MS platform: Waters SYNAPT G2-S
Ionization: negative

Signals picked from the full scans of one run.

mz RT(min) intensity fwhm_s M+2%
473.455 2.20 1.8e2 37 -
343.331 2.20 1.8e2 67 -
215.212 2.20 1.4e2 58 -
789.187 2.20 1.3e2 55 -
159.133 2.20 1.2e2 47 -
423.296 2.20 1.2e2 15 -
805.637 2.25 2.8e2 122 -
232.019 2.25 2.2e2 64 -
398.361 2.25 1.9e2 26 -
338.323 2.25 1.7e2 61 -
222.126 2.25 1.7e2 21 -
499.520 2.25 1.7e2 35 -
337.282 2.25 1.6e2 38 -
839.720 2.25 1.4e2 41 -
278.240 2.25 1.2e2 18 -
353.262 2.25 1.2e2 41 -
209.163 2.25 1.2e2 24 -
716.684 2.30 2.2e2 79 -
322.326 2.30 1.9e2 93 -
397.289 2.30 1.8e2 125 -
229.231 2.30 1.5e2 23 -
341.385 2.30 1.5e2 38 -
186.119 2.30 1.3e2 49 -
201.192 2.30 1.3e2 44 -
152.100 2.30 1.2e2 50 -
365.358 2.35 1.8e2 64 -
227.215 2.35 1.8e2 64 -
431.327 2.35 1.8e2 41 -
281.276 2.35 1.6e2 38 -
295.283 2.35 1.4e2 50 -
254.134 2.35 1.2e2 44 -
85.047 2.40 2.0e2 49 -
181.125 2.40 1.7e2 26 -
463.458 2.40 1.6e2 90 -
333.321 2.40 1.6e2 23 -
131.041 2.40 1.6e2 35 -
325.106 2.40 1.6e2 47 -
131.050 2.40 1.4e2 49 -
385.327 2.40 1.3e2 26 -
565.496 2.40 1.2e2 40 -
167.175 2.48 2.2e2 47 -
185.156 2.48 1.7e2 96 -
230.040 2.48 1.6e2 29 -
401.255 2.48 1.6e2 73 -
224.142 2.48 1.6e2 90 -
377.210 2.48 1.5e2 26 -
398.367 2.48 1.5e2 26 -
263.175 2.48 1.5e2 26 -
488.462 2.48 1.4e2 72 -
239.183 2.48 1.4e2 70 -
469.432 2.48 1.3e2 58 -
147.048 2.48 1.2e2 26 -
295.234 2.48 1.2e2 20 -
266.101 2.48 1.0e2 29 -
792.720 2.53 2.4e2 111 -
367.339 2.53 2.1e2 47 -
219.187 2.53 2.0e2 96 -
193.164 2.53 1.9e2 40 -
223.219 2.53 1.9e2 23 -
220.231 2.53 1.6e2 41 -
383.271 2.53 1.5e2 32 -
190.088 2.53 1.4e2 20 -
327.240 2.53 1.3e2 35 -
180.148 2.53 1.3e2 35 -
382.309 2.53 1.1e2 29 -
249.244 2.58 2.0e2 76 -
258.147 2.58 1.9e2 73 -
181.084 2.58 1.8e2 67 -
485.430 2.58 1.4e2 29 -
281.205 2.58 1.4e2 24 -
293.244 2.58 1.4e2 87 -
440.329 2.58 1.4e2 29 -
387.242 2.63 2.8e2 70 -
179.952 2.63 2.8e2 35 -
342.316 2.63 2.6e2 87 -
789.201 2.63 2.1e2 87 -
279.333 2.63 2.0e2 128 -
491.493 2.63 2.0e2 38 -
1064.946 2.63 1.9e2 35 -
323.333 2.63 1.9e2 32 -
172.054 2.63 1.7e2 96 -
246.074 2.63 1.5e2 24 -
385.318 2.63 1.4e2 61 -
299.292 2.63 1.2e2 24 -
449.438 2.63 1.1e2 26 -
367.353 2.68 2.5e2 102 -
457.464 2.68 2.5e2 137 -
395.392 2.68 2.1e2 21 -
116.975 2.68 2.0e2 32 -
311.038 2.68 1.8e2 50 -
154.038 2.68 1.6e2 38 -
283.292 2.68 1.5e2 73 -
612.497 2.68 1.5e2 38 -
441.441 2.68 1.3e2 29 -
239.158 2.68 1.3e2 29 -
223.148 2.68 1.2e2 35 -
409.279 2.68 1.1e2 18 -
337.300 2.73 2.7e2 41 -
737.696 2.73 2.6e2 137 -
950.937 2.73 2.4e2 140 -
381.302 2.73 2.0e2 58 -
323.264 2.73 2.0e2 35 -
457.461 2.73 1.9e2 32 -
199.175 2.73 1.6e2 26 -
499.522 2.73 1.5e2 15 -
505.491 2.73 1.5e2 58 -
585.541 2.73 1.3e2 21 -
138.164 2.73 1.3e2 44 -
188.015 2.79 2.7e2 102 -
515.488 2.79 2.2e2 73 -
250.237 2.79 2.0e2 29 -
963.917 2.79 1.9e2 82 -
361.288 2.79 1.8e2 131 -
806.638 2.79 1.7e2 32 -
471.481 2.79 1.6e2 102 -
371.368 2.79 1.5e2 24 -
1031.865 2.79 1.5e2 32 -
211.215 2.79 1.4e2 18 -
451.357 2.79 1.3e2 12 -
369.426 2.79 1.3e2 21 -
1063.947 2.84 2.7e2 53 -
477.476 2.84 2.1e2 50 -
317.059 2.84 1.6e2 35 -
437.339 2.84 1.0e2 12 -
241.050 3.02 2.9e2 183 -
363.102 3.02 2.2e2 29 -
395.232 3.02 2.1e2 32 -
69.008 3.02 1.6e2 21 -
161.022 3.02 1.6e2 24 -
275.087 3.02 1.3e2 32 -
323.121 3.07 1.7e2 21 -
489.279 3.07 1.7e2 47 -
365.194 3.07 1.3e2 15 -
206.015 3.12 1.5e2 29 -
223.012 3.12 1.5e2 73 -
353.137 3.12 1.2e2 29 -
424.161 3.17 2.5e2 279 -
251.097 3.17 1.7e2 32 -
159.902 3.17 1.6e2 24 -
1017.562 3.17 1.6e2 35 -
251.132 3.17 1.4e2 35 -
267.156 3.22 2.5e2 40 -
1031.487 3.22 2.2e2 79 -
209.090 3.22 2.1e2 23 -
240.032 3.22 1.9e2 26 -
263.078 3.22 1.3e2 29 -
259.040 3.27 2.2e2 38 -
354.196 3.27 1.9e2 79 -
129.029 3.27 1.6e2 32 -
513.285 3.27 1.5e2 67 -
327.257 3.27 1.4e2 29 -
209.161 3.32 2.1e2 58 -
227.134 3.32 2.0e2 47 -
196.990 3.32 1.7e2 38 -
327.120 3.32 1.6e2 87 -
224.061 3.32 1.5e2 41 -
331.116 3.32 1.5e2 38 -
146.949 3.32 1.4e2 24 -
410.147 3.37 2.1e2 49 -
327.212 3.37 2.1e2 166 -
297.167 3.37 1.9e2 17 -
199.032 3.37 1.9e2 102 -
267.124 3.37 1.9e2 32 -
166.935 3.37 1.8e2 35 -
101.945 3.37 1.8e2 58 -
429.137 3.37 1.8e2 125 -
338.201 3.37 1.4e2 26 -
194.089 3.45 2.5e2 122 -
296.041 3.45 2.5e2 43 -
235.929 3.45 2.0e2 87 -
243.200 3.45 1.6e2 73 -
255.162 3.45 1.6e2 72 -
557.302 3.45 1.3e2 69 -
369.164 3.50 2.4e2 55 -
182.017 3.50 2.0e2 32 -
181.019 3.50 1.9e2 58 -
397.145 3.50 1.9e2 64 -
179.045 3.50 1.8e2 72 -
405.253 3.50 1.8e2 47 -
395.235 3.55 2.8e2 61 -
171.111 3.55 2.4e2 171 -
337.162 3.55 2.2e2 50 -
185.090 3.55 2.0e2 44 -
323.154 3.55 1.9e2 38 -
323.116 3.55 1.9e2 23 -
196.068 3.55 1.9e2 47 -
254.044 3.55 1.4e2 26 -
283.152 3.55 1.4e2 24 -
475.153 3.60 2.8e2 55 -
473.283 3.60 2.7e2 145 -
437.181 3.60 2.4e2 44 -
461.138 3.60 2.2e2 192 -
313.101 3.60 2.2e2 82 -
612.276 3.60 2.2e2 73 -
431.169 3.60 2.1e2 58 -
433.317 3.60 2.1e2 63 -
666.020 3.60 1.8e2 35 -
311.219 3.60 1.8e2 82 -
401.111 3.60 1.7e2 38 -
199.104 3.60 1.5e2 38 -
469.139 3.60 1.5e2 55 -
245.087 3.60 1.3e2 18 -
429.272 3.60 1.3e2 29 -
387.103 3.65 2.8e2 166 -
658.356 3.65 2.5e2 38 -
323.184 3.65 2.5e2 90 -
354.210 3.65 2.4e2 159 -
439.255 3.65 2.3e2 110 -
144.933 3.65 2.1e2 145 -
377.075 3.65 2.0e2 37 -
468.198 3.65 1.8e2 35 -
554.232 3.65 1.7e2 67 -
179.009 3.65 1.6e2 76 -
627.373 3.65 1.6e2 26 -
415.305 3.65 1.5e2 26 -
129.987 3.65 1.5e2 84 -
379.204 3.65 1.5e2 40 -
93.046 3.65 1.4e2 93 -
299.199 3.65 1.4e2 32 -
599.345 3.65 1.3e2 29 -
398.200 3.65 1.2e2 38 -
443.284 3.70 2.5e2 119 -
323.217 3.70 2.5e2 96 -
571.318 3.70 2.2e2 52 -
285.206 3.70 2.1e2 405 -
313.198 3.70 2.0e2 157 -
1065.557 3.70 2.0e2 43 -
211.139 3.70 1.8e2 61 -
492.334 3.70 1.8e2 23 -
195.073 3.70 1.8e2 50 -
277.181 3.70 1.6e2 35 -
348.946 3.75 2.7e2 84 -
300.260 3.75 2.2e2 75 -
310.145 3.75 2.2e2 50 -
489.253 3.75 2.2e2 55 -
208.993 3.75 2.2e2 58 -
441.182 3.75 2.0e2 64 -
516.308 3.75 1.9e2 35 -
250.147 3.75 1.8e2 64 -
423.147 3.75 1.8e2 21 -
278.141 3.75 1.6e2 37 -
269.177 3.75 1.6e2 52 -
215.134 3.75 1.5e2 67 -
201.119 3.80 2.8e2 72 -
295.174 3.80 2.8e2 35 -
839.416 3.80 2.5e2 119 -
569.270 3.80 1.9e2 69 -
499.339 3.80 1.9e2 169 -
176.967 3.80 1.9e2 73 -
243.184 3.80 1.7e2 37 -
275.092 3.80 1.6e2 43 -
341.263 3.80 1.5e2 75 -
394.166 3.80 1.4e2 32 -
253.082 3.80 1.3e2 58 -
382.223 3.80 1.2e2 23 -
230.990 3.85 2.8e2 122 -
323.161 3.85 2.4e2 113 -
655.394 3.85 2.1e2 78 -
249.036 3.85 1.7e2 81 -
186.121 3.85 1.7e2 122 -
355.277 3.85 1.7e2 35 -
377.150 3.85 1.6e2 26 -
257.214 3.85 1.5e2 64 -
325.134 3.85 1.2e2 17 -
351.177 3.93 2.7e2 183 -
394.161 3.93 2.6e2 137 -
242.085 3.93 2.4e2 296 -
398.219 3.93 2.1e2 98 -
327.249 3.93 2.0e2 52 -
585.331 3.93 1.9e2 43 -
301.163 3.93 1.8e2 29 -
337.165 3.93 1.8e2 26 -
641.384 3.93 1.8e2 17 -
350.118 3.93 1.7e2 49 -
223.103 3.93 1.5e2 87 -
379.171 3.93 1.4e2 29 -
285.133 3.93 1.3e2 32 -
116.932 3.98 2.7e2 93 -
195.072 3.98 2.7e2 29 -
337.177 3.98 2.4e2 174 -
263.166 3.98 2.4e2 133 -
391.239 3.98 2.3e2 174 -
349.233 3.98 2.2e2 107 -
287.185 3.98 2.1e2 78 -
167.115 3.98 2.1e2 169 -
431.174 3.98 1.9e2 41 -
223.138 3.98 1.8e2 73 -
485.256 3.98 1.8e2 128 -
306.074 3.98 1.5e2 84 -
635.373 3.98 1.4e2 23 -
69.007 3.98 1.4e2 41 -
600.345 3.98 1.2e2 35 -
357.154 4.03 2.2e2 99 -
156.904 4.03 2.2e2 58 -
283.191 4.03 2.2e2 58 -
168.038 4.03 2.1e2 99 -
351.244 4.03 2.1e2 55 -
613.358 4.03 2.1e2 61 -
235.067 4.03 2.0e2 67 -
506.315 4.03 1.9e2 47 -
387.274 4.03 1.9e2 55 -
329.228 4.03 1.8e2 29 -
131.003 4.03 1.8e2 49 -
283.154 4.03 1.6e2 35 -
213.118 4.03 1.5e2 41 -
197.997 4.03 1.5e2 23 -
410.151 4.03 1.4e2 23 -
295.181 4.08 2.6e2 81 -
505.331 4.08 2.4e2 124 -
492.325 4.08 2.3e2 47 -
659.358 4.08 2.3e2 50 -
471.311 4.08 2.3e2 104 -
440.170 4.08 2.1e2 105 -
617.316 4.08 2.0e2 29 -
497.309 4.08 2.0e2 372 -
478.307 4.08 2.0e2 67 -
449.276 4.08 1.8e2 110 -
146.995 4.08 1.8e2 206 -
154.072 4.08 1.7e2 29 -
569.305 4.08 1.4e2 58 -
481.313 4.08 1.4e2 37 -
227.132 4.13 2.6e2 64 -
485.326 4.13 2.6e2 125 -
441.233 4.13 2.5e2 104 -
293.138 4.13 2.4e2 166 -
281.175 4.13 2.2e2 73 -
257.042 4.13 2.2e2 82 -
331.119 4.13 2.0e2 50 -
124.051 4.13 2.0e2 218 -
612.359 4.13 1.9e2 35 -
297.019 4.13 1.8e2 32 -
185.017 4.13 1.6e2 18 -
251.167 4.13 1.6e2 87 -
365.144 4.13 1.5e2 76 -
251.133 4.18 2.3e2 29 -
316.943 4.18 2.0e2 192 -
423.145 4.18 1.9e2 38 -
237.082 4.18 1.9e2 157 -
291.078 4.18 1.5e2 32 -
402.150 4.18 1.4e2 29 -
367.168 4.18 1.3e2 38 -
299.147 4.23 2.4e2 53 -
185.970 4.23 2.2e2 159 -
475.153 4.23 2.1e2 50 -
331.114 4.23 2.1e2 58 -
339.248 4.23 1.9e2 67 -
267.233 4.23 1.8e2 46 -
253.084 4.23 1.5e2 18 -
156.990 4.23 1.4e2 23 -
344.129 4.28 2.4e2 305 -
269.249 4.28 2.2e2 90 -
337.232 4.28 2.0e2 165 -
181.060 4.28 1.9e2 47 -
413.180 4.28 1.8e2 70 -
209.090 4.28 1.7e2 119 -
280.966 4.28 1.6e2 90 -
360.965 4.28 1.2e2 17 -
119.004 4.28 1.0e2 35 -
468.198 4.33 2.2e2 84 -
136.994 4.33 2.2e2 140 -
409.174 4.33 2.0e2 64 -
254.043 4.33 1.8e2 26 -
154.023 4.33 1.7e2 44 -
467.281 4.33 1.5e2 32 -
224.059 4.33 1.4e2 37 -
240.029 4.41 2.3e2 35 -
287.222 4.41 2.2e2 32 -
503.297 4.41 1.9e2 96 -
130.994 4.41 1.7e2 32 -
280.966 4.41 1.6e2 90 -
179.888 4.41 1.3e2 23 -
379.205 4.41 1.2e2 32 -
612.273 4.46 2.4e2 47 -
283.191 4.46 2.2e2 139 -
503.292 4.46 1.8e2 23 -
441.186 4.46 1.6e2 23 -
655.382 4.46 1.5e2 34 -
381.183 4.51 2.6e2 151 -
152.045 4.51 2.4e2 242 -
186.045 4.51 2.4e2 177 -
367.205 4.51 2.2e2 218 -
209.100 4.51 2.0e2 32 -
208.993 4.51 1.8e2 136 -
181.020 4.51 1.6e2 47 -
299.198 4.51 1.5e2 26 -
440.207 4.51 1.5e2 18 -
292.985 4.51 1.3e2 23 -
395.231 4.56 2.4e2 32 -
431.170 4.56 2.0e2 55 -
295.133 4.56 1.6e2 29 -
368.226 4.56 1.6e2 12 -
474.265 4.56 1.6e2 41 -
270.209 4.61 2.8e2 318 -
282.251 4.61 2.2e2 148 -
199.104 4.61 2.1e2 35 -
323.150 4.61 1.6e2 44 -
179.010 4.61 1.4e2 29 -
135.056 4.61 1.4e2 64 -
237.046 4.61 1.3e2 46 -
86.998 4.66 2.8e2 67 -
